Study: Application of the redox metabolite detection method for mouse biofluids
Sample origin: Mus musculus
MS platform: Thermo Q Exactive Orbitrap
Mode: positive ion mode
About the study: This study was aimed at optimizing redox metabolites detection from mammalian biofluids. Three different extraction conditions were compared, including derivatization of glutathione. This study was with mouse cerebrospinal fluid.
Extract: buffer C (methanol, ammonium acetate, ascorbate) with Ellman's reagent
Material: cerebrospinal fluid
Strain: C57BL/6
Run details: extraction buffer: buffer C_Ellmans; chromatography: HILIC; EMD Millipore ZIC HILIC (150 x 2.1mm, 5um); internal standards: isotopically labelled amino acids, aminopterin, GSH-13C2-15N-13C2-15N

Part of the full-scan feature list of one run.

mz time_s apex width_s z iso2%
432.237 162 3.7e4 14 - -
682.595 162 2.9e4 21 - -
254.115 163 5.9e4 12 - -
227.175 163 5.4e4 24 - -
198.052 163 4.1e4 9 - -
240.142 163 3.0e4 9 - -
482.272 163 2.7e4 12 - -
228.159 163 2.6e4 9 - -
293.222 165 4.0e4 21 - -
252.078 165 3.8e4 17 - -
138.055 165 3.1e4 18 - -
797.739 165 2.7e4 18 - -
654.566 165 2.6e4 9 - -
515.934 166 4.3e4 30 - -
370.045 166 4.0e4 37 - -
170.117 166 3.3e4 18 - -
140.034 166 3.1e4 12 - -
173.081 166 2.9e4 9 - -
466.409 166 2.8e4 26 - -
143.154 166 2.1e4 6 - -
138.091 168 4.9e4 50 - -
364.136 168 3.8e4 64 - -
865.802 168 3.7e4 36 - -
212.012 168 3.0e4 12 - -
154.086 168 2.9e4 33 - -
309.217 169 8.8e4 20 1 -
185.201 169 3.1e4 17 - -
158.190 169 2.7e4 9 - -
862.783 171 4.9e4 60 - -
901.802 171 4.2e4 37 - -
173.119 171 3.8e4 27 - -
600.467 171 3.4e4 28 - -
193.122 171 3.2e4 15 - -
291.252 171 3.0e4 45 - -
280.175 172 1.0e5 23 - -
217.107 172 7.9e4 29 - -
116.016 172 7.5e4 15 - -
130.086 172 7.4e4 20 - -
133.086 172 5.8e4 17 - -
165.048 172 5.4e4 17 - -
768.705 172 4.0e4 45 - -
782.720 172 2.9e4 17 - -
256.073 174 5.4e4 30 - -
530.905 174 4.3e4 32 - -
355.980 174 4.2e4 21 - -
107.070 174 4.1e4 97 - -
229.235 174 3.6e4 55 - -
238.199 174 3.6e4 17 - -
287.151 174 3.4e4 14 - -
112.076 174 3.1e4 15 - -
612.181 174 3.0e4 24 - -
148.060 174 2.8e4 9 - -
297.154 174 2.3e4 12 - -
284.934 175 1.0e5 29 - -
760.901 175 6.4e4 20 - -
190.144 175 4.2e4 18 - -
299.079 175 4.2e4 15 - -
740.674 175 3.5e4 40 - -
907.846 175 3.3e4 28 - -
880.825 175 3.3e4 31 - -
685.615 175 3.2e4 26 - -
890.813 175 3.1e4 17 - -
211.169 175 3.1e4 8 - -
308.952 175 2.9e4 17 - -
483.407 175 2.4e4 9 - -
332.999 175 2.3e4 20 - -
344.996 177 6.4e4 47 - -
520.436 177 6.2e4 66 - -
834.752 177 5.1e4 52 - -
268.175 177 4.2e4 12 - -
281.149 177 3.4e4 13 - -
270.315 177 3.4e4 91 - -
90.091 177 3.2e4 35 - -
444.307 177 2.9e4 21 - -
863.786 177 2.7e4 24 - -
417.039 178 1.2e5 22 - -
339.263 178 8.0e4 170 - -
314.180 178 7.2e4 22 - -
601.522 178 4.3e4 51 - -
240.142 178 4.1e4 21 - -
933.863 178 4.1e4 27 - -
752.513 178 3.7e4 31 - -
242.284 178 3.4e4 55 - -
517.388 178 3.4e4 19 - -
496.420 178 3.4e4 54 - -
339.311 178 3.0e4 22 - -
123.080 178 2.8e4 24 - -
574.494 178 2.7e4 24 - -
103.955 180 1.0e5 16 - -
471.104 180 7.5e4 24 - -
151.012 180 5.8e4 18 - -
928.831 180 5.3e4 49 - -
838.781 180 4.3e4 52 - -
795.724 180 3.6e4 39 - -
376.059 180 2.6e4 15 - -
278.268 180 2.4e4 9 - -
105.954 181 5.4e4 15 - -
253.179 181 4.9e4 27 - -
111.055 181 4.7e4 16 - -
506.882 181 3.8e4 9 - -
